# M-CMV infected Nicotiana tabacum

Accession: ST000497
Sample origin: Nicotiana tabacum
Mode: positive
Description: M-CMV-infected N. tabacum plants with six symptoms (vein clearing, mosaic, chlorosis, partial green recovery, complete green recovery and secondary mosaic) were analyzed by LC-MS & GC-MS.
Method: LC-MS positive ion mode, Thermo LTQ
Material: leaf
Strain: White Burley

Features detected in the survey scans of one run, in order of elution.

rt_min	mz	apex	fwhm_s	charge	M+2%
5.32	313.3	2.2e4	2	-	-
5.32	613.4	1.9e4	2	-	-
5.32	492.4	1.6e4	2	-	-
5.32	682.1	1.5e4	4	1	-
5.32	915.9	1.5e4	4	-	-
5.32	791.8	1.2e4	3	-	-
5.32	614.5	1.2e4	4	-	-
5.32	352.5	1.1e4	9	-	-
5.32	913.9	1.1e4	3	-	-
5.32	590.7	1.1e4	3	-	-
5.33	315.4	4.6e4	2	1	-
5.33	593.8	1.3e4	3	-	-
5.33	523.9	1.3e4	2	-	-
5.33	440.6	1.2e4	5	-	-
5.33	855.5	1.1e4	5	-	-
5.33	687.6	1.1e4	3	-	-
5.34	306.2	6.3e4	2	-	-
5.34	337.8	4.3e4	3	-	-
5.34	958.0	1.6e4	6	-	-
5.34	883.5	1.2e4	6	-	-
5.34	276.3	1.1e4	8	-	-
5.34	498.6	1.1e4	5	-	-
5.34	891.7	1.1e4	3	-	-
5.34	890.8	1.1e4	2	-	-
5.34	573.9	4.9e4	2	-	-
5.34	572.8	4.6e4	2	-	-
5.34	936.7	1.4e4	4	-	-
5.34	282.3	1.4e4	4	-	-
5.34	877.1	1.3e4	5	-	-
5.34	957.6	1.1e4	9	-	-
5.35	879.1	1.5e4	5	-	-
5.36	421.5	5.0e4	1	1	-
5.36	880.2	3.3e4	12	-	-
5.36	775.8	2.4e4	9	1	-
5.36	977.8	2.2e4	5	-	-
5.36	861.7	2.0e4	7	-	-
5.36	863.8	1.9e4	10	-	-
5.36	857.7	1.5e4	3	-	-
5.36	950.6	1.4e4	3	-	-
5.36	748.7	1.3e4	12	-	-
5.36	283.4	1.1e4	4	-	-
5.36	716.4	1.1e4	5	-	-
5.36	612.4	1.1e4	10	-	-
5.36	894.0	1.1e4	9	-	-
5.37	200.3	2.5e4	6	-	-
5.37	789.8	1.5e4	4	-	-
5.37	917.3	1.3e4	2	-	-
5.37	954.9	1.1e4	8	-	-
5.37	568.7	2.1e4	3	1	-
5.37	970.0	1.5e4	6	-	-
5.37	898.6	1.5e4	11	-	-
5.37	643.8	1.4e4	4	-	-
5.37	885.1	1.2e4	4	-	-
5.38	300.4	2.8e4	6	-	-
5.38	360.2	2.1e4	3	-	-
5.38	552.2	1.9e4	3	-	-
5.38	351.5	1.7e4	3	-	-
5.38	908.6	1.5e4	6	-	-
5.38	524.2	1.2e4	3	-	-
5.39	387.3	4.5e4	2	1	-
5.39	321.6	4.3e4	2	-	-
5.39	961.5	3.4e4	5	1	-
5.39	319.4	3.4e4	2	-	-
5.39	423.2	3.2e4	3	-	-
5.39	882.0	2.8e4	18	-	-
5.39	365.4	2.6e4	3	-	-
5.39	744.8	1.9e4	5	-	-
5.39	865.5	1.7e4	3	-	-
5.39	907.0	1.6e4	2	-	-
5.39	914.5	1.5e4	5	-	-
5.39	910.8	1.5e4	6	-	-
5.39	824.7	1.4e4	10	-	-
5.39	792.9	1.4e4	3	-	-
5.39	341.4	1.3e4	7	-	-
5.39	477.3	1.2e4	3	-	-
5.39	864.6	1.2e4	5	-	-
5.39	689.8	1.2e4	4	-	-
5.39	984.1	1.1e4	7	-	-
5.39	982.0	1.1e4	4	-	-
5.39	427.6	1.1e4	7	-	-
5.39	767.3	5.9e4	2	-	-
5.39	369.3	5.3e4	2	1	-
5.39	395.4	3.7e4	5	-	-
5.39	390.3	2.7e4	2	-	-
5.39	353.4	2.6e4	2	-	-
5.39	834.8	2.5e4	7	1	-
5.39	916.8	1.8e4	4	-	-
5.39	785.6	1.6e4	5	-	-
5.39	740.6	1.6e4	5	-	-
5.39	607.4	1.5e4	3	-	-
5.39	839.6	1.4e4	4	-	-
5.39	927.9	1.3e4	4	-	-
5.39	970.9	1.3e4	8	-	-
5.39	790.9	1.3e4	3	1	-
5.39	823.7	1.1e4	5	-	-
5.40	637.7	3.1e4	7	-	-
5.40	890.5	2.1e4	4	-	-
5.40	766.2	1.7e4	3	-	-
5.40	915.4	1.7e4	5	-	-
5.40	892.9	1.3e4	5	-	-
5.40	90.1	1.1e4	11	-	-
5.41	960.4	5.1e4	7	-	-
5.41	715.4	4.4e4	2	-	-
5.41	638.6	3.3e4	8	1	-
5.41	967.9	3.2e4	5	-	-
5.41	883.1	2.3e4	4	-	-
5.41	965.1	2.3e4	4	-	-
5.41	717.6	2.1e4	4	1	-
5.41	312.3	2.1e4	3	-	-
5.41	396.5	2.1e4	4	-	-
5.41	714.6	1.7e4	2	-	-
5.41	425.5	1.6e4	3	-	-
5.41	860.7	1.5e4	6	-	-
5.41	233.4	1.2e4	3	-	-
5.41	461.5	1.1e4	5	-	-
5.41	403.2	5.1e4	2	-	-
5.41	634.4	5.1e4	2	-	-
5.41	391.3	4.3e4	5	1	-
5.41	578.5	2.7e4	3	-	-
5.41	231.3	1.8e4	2	-	-
5.41	393.4	1.6e4	4	-	-
5.41	902.8	1.5e4	4	-	-
5.41	719.8	1.4e4	4	-	-
5.41	784.5	1.4e4	5	-	-
5.41	995.5	1.2e4	5	-	-
5.41	923.0	1.1e4	8	-	-
5.42	215.2	2.1e4	3	-	-
5.42	631.8	1.9e4	6	-	-
5.42	320.4	1.8e4	6	-	-
5.42	739.4	1.4e4	4	-	-
5.42	261.3	1.3e4	6	-	-
5.42	738.5	1.3e4	3	-	-
5.42	704.5	1.3e4	2	-	-
5.42	918.6	1.2e4	11	-	-
5.42	647.7	1.2e4	4	-	-
5.42	628.6	1.1e4	5	-	-
5.42	606.6	1.1e4	8	-	-
5.43	628.0	1.8e4	3	-	-
5.43	914.1	1.4e4	3	-	-
5.43	920.3	1.2e4	4	-	-
5.43	267.4	1.1e4	3	-	-
5.43	895.9	1.1e4	7	-	-
5.43	610.8	1.1e4	3	-	-
5.43	671.8	1.1e4	3	-	-
5.44	540.6	3.0e4	3	1	-
5.44	476.3	3.0e4	3	-	-
5.44	286.4	2.6e4	4	-	-
5.44	394.4	2.0e4	4	-	-
5.44	879.7	1.8e4	10	-	-
5.44	968.9	1.6e4	7	-	-
5.44	977.9	1.5e4	7	1	-
5.44	664.6	1.4e4	4	-	-
5.44	864.9	1.4e4	5	-	-
5.44	808.8	1.3e4	5	-	-
5.44	825.8	1.3e4	4	-	-
5.44	716.1	1.2e4	3	-	-
5.44	432.5	1.1e4	3	-	-
5.44	445.4	1.1e4	11	-	-
5.44	347.3	1.1e4	5	-	-
5.44	229.2	1.1e4	9	-	-
5.44	345.4	5.0e4	1	-	-
5.44	159.0	3.5e4	5	-	-
5.44	945.7	2.5e4	4	1	-
5.44	876.8	1.6e4	5	-	-
5.44	975.9	1.6e4	5	-	-
5.44	677.9	1.5e4	3	1	-
5.44	581.6	1.4e4	3	-	-
5.44	980.5	1.4e4	2	-	-
5.44	493.5	1.3e4	3	-	-
5.44	642.8	1.2e4	4	-	-
5.44	930.9	1.2e4	3	-	-
5.44	843.8	1.1e4	6	-	-
5.44	944.1	1.1e4	5	-	-
5.45	390.3	3.4e4	3	-	-
5.45	907.8	2.6e4	3	-	-
5.45	234.1	1.9e4	2	-	-
5.45	752.7	1.6e4	5	1	-
5.45	604.8	1.5e4	2	-	-
5.45	605.7	1.5e4	3	-	-
5.45	389.5	1.5e4	8	-	-
5.45	926.9	1.2e4	8	-	-
5.45	348.4	1.2e4	3	-	-
5.45	761.5	1.2e4	6	-	-
5.45	878.9	1.1e4	9	-	-
5.45	573.7	1.1e4	5	-	-
5.46	591.5	6.3e4	5	1	13
5.46	297.3	4.2e4	4	1	-
5.46	953.8	2.2e4	4	-	-
5.46	258.3	1.7e4	3	-	-
5.46	971.9	1.1e4	4	-	-
5.46	214.3	1.1e4	2	-	-
5.46	883.5	1.1e4	3	-	-
5.46	268.2	4.1e4	2	-	-
5.46	765.8	2.1e4	3	-	-
5.46	519.6	1.9e4	2	-	-
5.46	590.4	1.8e4	3	-	-
5.46	641.9	1.3e4	9	-	-
5.46	976.9	1.1e4	12	-	-
5.46	807.6	1.1e4	4	-	-
5.47	696.4	2.9e4	3	-	-
